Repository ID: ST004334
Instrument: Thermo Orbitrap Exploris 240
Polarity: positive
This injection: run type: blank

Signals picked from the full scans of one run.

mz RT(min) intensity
199.170 5.72 6.3e3
227.658 5.76 1.2e4
138.992 5.76 4.9e3
268.211 5.76 3.9e3
310.202 5.79 3.5e3
167.033 5.82 9.1e3
169.085 5.82 4.3e3
263.083 5.82 3.2e3
253.095 5.85 5.1e3
165.090 5.85 4.6e3
228.901 5.85 4.2e3
312.238 5.89 4.3e3
300.201 5.92 8.8e4
170.153 5.92 3.8e4
120.983 5.92 7.3e3
146.984 5.92 7.2e3
195.132 5.92 5.9e3
130.966 5.92 5.5e3
163.995 5.92 5.2e3
305.942 5.92 4.9e3
424.363 5.92 4.4e3
168.122 5.92 4.2e3
215.003 5.95 7.0e3
240.172 5.95 5.3e3
189.010 5.95 4.4e3
164.981 5.98 1.6e4
359.887 5.98 5.3e3
338.253 5.98 4.5e3
422.383 5.98 4.3e3
502.373 5.98 4.2e3
195.126 6.01 4.2e4
139.125 6.01 2.7e4
179.038 6.01 2.2e4
195.129 6.01 2.1e4
151.130 6.01 1.9e4
179.041 6.01 1.2e4
283.185 6.01 6.2e3
144.988 6.01 5.1e3
225.002 6.01 4.7e3
198.148 6.01 4.5e3
